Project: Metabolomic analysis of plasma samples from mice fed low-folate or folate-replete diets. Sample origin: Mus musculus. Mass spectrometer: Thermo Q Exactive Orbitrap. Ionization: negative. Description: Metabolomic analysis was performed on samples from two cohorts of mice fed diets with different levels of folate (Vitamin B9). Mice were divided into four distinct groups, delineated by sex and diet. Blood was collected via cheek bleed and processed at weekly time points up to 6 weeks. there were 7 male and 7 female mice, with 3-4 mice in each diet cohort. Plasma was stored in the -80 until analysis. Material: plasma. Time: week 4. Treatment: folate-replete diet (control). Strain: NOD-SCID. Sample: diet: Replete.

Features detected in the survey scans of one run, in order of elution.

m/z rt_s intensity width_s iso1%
201.125 488 5.5e4 12 -
134.973 488 4.8e4 26 -
140.978 488 4.2e4 28 -
177.077 488 4.1e4 12 -
342.120 489 9.8e4 11 -
188.940 489 5.8e4 21 -
159.067 489 4.2e4 51 -
203.093 489 4.0e4 20 -
320.896 489 4.0e4 24 -
485.204 489 3.6e4 25 -
132.030 490 2.8e5 17 -
220.083 490 1.4e5 11 -
174.955 490 1.2e5 32 -
156.944 490 6.9e4 36 -
276.055 490 4.4e4 11 -
217.072 490 4.1e4 76 -
146.083 491 1.1e5 23 -
194.940 491 9.1e4 23 -
114.020 491 4.9e4 19 -
312.012 491 3.5e4 21 -
290.030 491 3.3e4 24 -
254.016 492 1.3e5 39 -
358.881 492 6.5e4 21 -
187.062 492 5.8e4 145 -
280.903 492 5.3e4 28 -
204.914 492 4.5e4 25 -
175.062 494 2.2e5 11 -
102.056 494 2.0e5 13 -
206.047 494 1.0e5 32 -
204.031 494 6.5e4 17 -
195.075 494 5.2e4 12 -
171.078 494 4.6e4 13 -
242.067 494 4.5e4 8 -
415.982 494 4.1e4 6 -
134.961 494 3.7e4 23 -
338.005 495 2.8e5 9 12
122.968 495 7.7e4 31 -
186.021 495 5.5e4 11 -
166.035 495 4.9e4 9 -
180.959 495 4.7e4 19 -
344.103 495 4.5e4 12 -
94.984 495 3.5e4 8 -
100.041 495 3.4e4 14 -
356.066 496 4.5e4 11 -
287.053 497 3.4e5 12 13
111.020 497 1.4e5 13 -
167.013 497 1.1e5 13 -
264.920 497 9.2e4 12 -
266.918 497 8.5e4 11 -
986.802 497 7.5e4 8 -
162.961 497 7.3e4 26 -
739.850 497 6.9e4 12 -
228.932 497 4.7e4 21 -
88.004 497 3.5e4 57 -
887.822 498 9.9e4 21 -
396.972 498 9.8e4 7 -
359.099 498 7.7e4 11 -
160.062 498 7.3e4 11 -
255.954 498 7.2e4 9 -
338.053 498 7.2e4 16 -
94.983 498 6.4e4 7 -
329.125 498 5.7e4 84 -
870.219 498 4.4e4 7 -
398.970 498 3.8e4 7 -
341.148 498 3.8e4 15 -
257.952 498 3.5e4 8 -
228.088 500 1.2e5 11 -
806.928 500 8.4e4 9 -
74.994 500 4.4e4 98 -
219.172 500 3.7e4 90 -
214.073 500 3.7e4 9 -
195.051 501 3.6e5 12 -
888.122 501 1.3e5 8 -
173.082 501 1.2e5 12 -
229.072 501 7.2e4 89 -
379.031 501 4.5e4 6 -
267.097 501 4.5e4 9 -
444.961 501 4.2e4 6 -
243.018 501 3.5e4 15 -
209.031 501 3.5e4 37 -
212.085 501 3.3e4 11 -
189.003 502 4.4e5 11 6
249.782 502 2.2e5 6 -
359.049 502 1.5e5 9 -
182.032 502 1.4e5 11 -
124.015 502 1.2e5 11 -
251.780 502 1.2e5 6 -
258.783 502 1.2e5 7 -
247.784 502 1.1e5 7 -
888.222 502 1.1e5 8 -
133.014 502 8.2e4 13 -
152.996 502 7.2e4 13 -
219.172 502 3.9e4 8 -
201.052 502 3.8e4 7 -
204.977 502 3.8e4 5 -
299.026 502 3.6e4 11 -
307.036 502 3.6e4 7 -
207.051 502 3.3e4 9 -
167.852 503 4.0e5 8 -
168.019 503 3.8e5 12 7
166.014 503 2.6e5 9 -
167.016 503 2.0e5 9 -
357.032 503 1.9e5 7 -
211.002 503 1.8e5 8 -
171.848 503 1.8e5 8 -
347.048 503 1.7e5 7 -
888.024 503 1.2e5 6 -
807.018 503 1.0e5 8 -
807.292 503 1.0e5 7 -
173.046 503 8.7e4 140 -
256.785 503 8.0e4 6 -
167.077 503 7.4e4 12 -
90.971 503 6.6e4 97 -
260.781 503 6.3e4 7 -
158.851 503 5.0e4 7 -
165.006 503 5.0e4 8 -
331.054 503 5.0e4 6 -
284.983 503 3.7e4 7 -
267.748 504 3.0e5 7 -
269.746 504 2.3e5 7 -
163.025 504 2.1e5 9 -
97.004 504 1.9e5 13 -
265.750 504 1.5e5 7 -
332.126 504 1.4e5 13 -
226.761 504 1.1e5 9 -
103.004 504 1.1e5 8 -
413.072 504 1.0e5 8 -
308.707 504 8.9e4 12 -
271.744 504 8.5e4 8 -
888.323 504 5.9e4 5 -
378.110 504 5.8e4 13 -
135.024 504 5.3e4 7 -
307.708 504 4.4e4 11 -
216.998 504 4.3e4 8 -
354.656 504 3.9e4 11 -
84.009 504 3.8e4 109 -
254.934 504 3.7e4 7 -
363.023 504 3.6e4 14 -
328.926 504 3.3e4 33 -
224.763 505 4.6e5 11 -
225.796 505 4.0e5 11 -
303.059 505 3.3e5 8 11
220.767 505 2.4e5 11 -
334.992 505 2.2e5 12 12
238.008 505 1.6e5 13 -
887.922 505 1.4e5 12 -
177.041 505 1.4e5 20 -
327.058 505 1.3e5 8 -
227.794 505 1.3e5 7 -
325.041 505 8.9e4 7 -
807.110 505 8.6e4 22 -
346.081 505 8.0e4 11 -
191.057 505 7.7e4 8 -
333.070 505 7.0e4 6 -
333.996 505 6.4e4 12 -
306.707 505 6.4e4 11 -
386.973 505 5.5e4 8 -
740.017 505 5.3e4 20 -
299.013 505 5.2e4 7 -
739.765 505 4.7e4 9 -
181.072 507 3.2e5 11 -
127.898 507 2.6e5 12 -
325.095 507 2.4e5 8 -
337.063 507 2.3e5 7 -
322.084 507 2.2e5 12 -
248.946 507 1.9e5 12 -
368.125 507 1.8e5 11 -
807.201 507 1.6e5 6 -
179.019 507 1.3e5 11 -
315.985 507 1.0e5 11 -
394.959 507 8.7e4 9 -
548.151 507 6.5e4 5 -
308.996 507 6.2e4 9 -
157.012 507 5.5e4 7 -
304.708 507 5.2e4 9 -
353.037 507 4.8e4 6 -
353.090 507 4.7e4 7 -
870.020 507 4.3e4 12 -
347.166 507 4.3e4 22 -
252.936 507 3.4e4 8 -
271.960 507 3.4e4 12 -
316.982 508 4.0e5 12 12
257.734 508 2.1e5 6 -
99.009 508 1.7e5 8 -
315.057 508 1.3e5 7 -
255.736 508 9.8e4 7 -
293.049 508 8.5e4 6 -
324.099 508 7.8e4 6 -
310.706 508 5.9e4 9 -
346.119 508 5.2e4 7 -
739.598 508 4.4e4 15 201
264.758 508 3.9e4 13 -
351.658 508 3.8e4 7 -
260.943 508 3.7e4 7 -
888.423 508 3.7e4 16 -
258.733 509 4.4e5 8 -
215.782 509 3.7e5 8 -
278.057 509 3.2e5 7 -
262.728 509 2.9e5 9 -
211.787 509 2.8e5 7 -
259.732 509 1.8e5 7 -
246.948 509 1.7e5 12 -
142.917 509 1.5e5 11 -
140.920 509 1.2e5 11 -
217.780 509 1.2e5 7 -
306.679 509 1.1e5 7 -
302.683 509 1.0e5 7 -
255.823 509 9.5e4 6 -
261.730 509 9.1e4 6 -
257.820 509 8.6e4 6 -
887.721 509 7.6e4 11 -
308.677 509 6.3e4 6 -
258.945 509 6.3e4 7 -
290.991 509 5.8e4 12 -
426.086 509 4.8e4 6 -
262.996 509 4.6e4 9 -
261.150 509 3.4e4 89 -
199.805 510 2.5e5 13 -
214.996 510 2.2e5 7 -
182.811 510 2.0e5 12 -
304.681 510 1.7e5 6 -
256.736 510 1.6e5 8 -
264.726 510 1.3e5 8 -
158.040 510 9.7e4 13 -
216.993 510 7.3e4 7 -
807.384 510 7.3e4 16 -
236.938 510 6.6e4 5 -
238.936 510 6.0e4 6 -
352.656 510 5.6e4 11 -
195.011 510 5.5e4 9 -
350.657 510 5.1e4 9 -
314.849 510 5.0e4 6 -
408.840 510 3.8e4 5 -
218.779 511 4.7e5 9 -
330.862 511 3.6e5 9 18
173.829 511 2.3e5 9 -
344.147 511 1.7e5 14 15
220.776 511 1.6e5 9 -
192.989 511 1.3e5 7 -
292.005 511 8.1e4 11 -
239.116 511 7.8e4 11 -
246.099 511 6.3e4 9 -
260.998 511 5.8e4 9 -
201.802 511 5.4e4 15 -
410.837 511 3.8e4 7 -
312.852 511 3.7e4 6 -
236.963 513 1.7e5 11 -
238.961 513 1.5e5 12 -
112.988 513 1.1e5 9 -
288.993 513 7.7e4 7 -
256.879 513 6.9e4 9 -
154.869 513 6.2e4 12 -
175.829 513 5.0e4 9 -
208.986 514 2.6e5 9 -
111.009 514 2.4e5 12 -
346.163 514 2.3e5 27 -
114.031 514 2.0e5 15 -
193.014 514 1.5e5 11 -
986.691 514 1.3e5 15 -
182.825 514 1.2e5 11 -
152.872 514 1.1e5 11 -
255.882 514 8.1e4 11 -
210.983 514 8.0e4 12 -
290.007 514 8.0e4 9 -
219.046 514 7.6e4 9 -
253.884 514 7.5e4 8 -
145.015 514 7.4e4 13 -
180.827 514 7.3e4 9 -
184.823 514 6.7e4 8 -
358.856 514 5.7e4 6 -
374.869 514 5.3e4 8 -
146.083 514 4.3e4 11 -
204.031 514 4.1e4 5 -
192.024 514 3.5e4 8 -
138.876 515 2.9e5 12 -
226.013 515 1.6e5 9 -
217.049 515 1.5e5 13 -
140.873 515 1.1e5 11 -
843.309 515 9.4e4 14 46
376.867 515 8.7e4 8 -
280.096 515 8.2e4 11 53
247.041 515 6.9e4 11 -
203.093 515 4.8e4 8 -
650.140 515 4.8e4 12 -
285.046 515 4.2e4 15 -
158.034 515 3.3e4 15 -
258.921 516 3.8e5 11 -
136.878 516 2.6e5 12 -
276.932 516 1.9e5 11 -
176.826 516 1.8e5 13 -
268.902 516 1.5e5 13 -
329.923 516 1.3e5 8 -
257.925 516 1.0e5 11 -
232.083 516 8.1e4 8 -
417.181 516 7.1e4 11 -
134.860 516 6.7e4 12 -
336.960 516 6.3e4 11 -
329.153 516 6.1e4 11 -
110.926 516 4.8e4 9 -
329.125 516 4.5e4 9 -
260.918 516 4.4e4 9 -
221.155 516 4.3e4 5 -
189.077 516 4.2e4 7 -
244.023 516 4.2e4 6 -
275.936 516 4.0e4 9 -
891.620 516 3.6e4 8 -
213.077 516 3.4e4 12 -
336.899 517 2.2e5 11 23
262.094 517 1.8e5 7 -
311.913 517 1.5e5 9 -
420.647 517 1.3e5 18 45
234.922 517 1.0e5 14 -
152.884 517 9.9e4 20 -
150.887 517 9.2e4 21 -
289.909 517 8.9e4 12 -
270.899 517 6.7e4 11 -
868.573 517 6.2e4 32 -
190.036 517 6.0e4 11 -
132.873 517 5.5e4 7 -
290.906 517 5.5e4 9 -
228.010 517 5.4e4 11 -
338.958 517 5.2e4 9 -
277.931 517 4.8e4 7 -
209.935 518 3.0e5 9 13
198.089 518 2.7e5 11 -
842.307 518 2.4e5 14 -
233.924 518 2.0e5 10 -
287.912 518 1.8e5 8 -
364.890 518 1.1e5 14 -
212.929 518 9.2e4 8 -
259.921 518 7.3e4 11 -
266.804 518 5.6e4 11 -
346.880 518 5.5e4 7 -
166.044 518 4.7e4 6 -
198.955 520 2.4e5 13 -
362.957 520 2.1e5 7 26
304.017 520 1.1e5 16 -
306.013 520 8.9e4 17 -
810.287 520 8.1e4 6 -
268.801 520 7.4e4 14 -
270.798 520 6.8e4 13 -
197.958 520 6.0e4 13 -
398.982 520 6.0e4 5 -
361.961 520 6.0e4 8 -
277.051 520 5.7e4 7 -
252.942 520 4.9e4 9 -
363.972 520 4.3e4 14 -
154.881 520 4.2e4 15 -
164.840 520 4.1e4 10 -
284.775 520 3.4e4 7 -
438.985 521 2.8e5 12 -
549.057 521 1.5e5 8 -
396.985 521 1.2e5 10 -
464.982 521 9.0e4 6 -
320.093 521 8.2e4 12 -
548.060 521 8.0e4 12 -
172.073 521 7.8e4 11 -
387.004 521 7.2e4 7 -
986.577 521 6.2e4 19 -
366.887 521 6.0e4 9 -
447.032 521 5.8e4 7 -
145.062 521 3.4e4 7 -
96.922 522 1.6e5 13 -
816.536 522 1.3e5 17 53
134.884 522 1.0e5 8 -
346.892 522 7.6e4 7 -
223.009 522 6.1e4 9 -
892.017 522 5.8e4 12 -
370.988 522 5.8e4 9 -
368.994 522 5.3e4 5 -
189.089 523 2.0e5 8 -
206.104 523 9.7e4 9 -
292.892 523 8.7e4 10 -
437.989 523 7.6e4 7 -
148.864 523 7.6e4 13 -
236.115 523 7.3e4 7 -
342.131 523 7.0e4 14 -
323.009 523 7.0e4 8 -
505.064 523 6.0e4 6 -
284.126 523 5.4e4 13 -
469.087 523 4.9e4 6 -
363.013 523 4.9e4 9 -
420.975 523 4.2e4 7 -
160.062 524 3.0e5 10 -
792.537 524 2.7e5 20 56
146.867 524 1.9e5 14 -
265.020 524 1.8e5 10 -
284.030 524 1.8e5 9 -
285.115 524 9.1e4 14 -
406.903 524 7.8e4 9 -
991.020 524 7.4e4 8 -
402.086 524 7.3e4 13 -
326.066 524 5.8e4 8 -
361.975 524 5.8e4 13 -
395.097 524 5.7e4 6 -
171.078 524 4.2e4 6 -
470.083 525 3.6e5 10 -
506.060 525 2.5e5 10 -
144.870 525 1.9e5 15 -
290.089 525 1.4e5 9 -
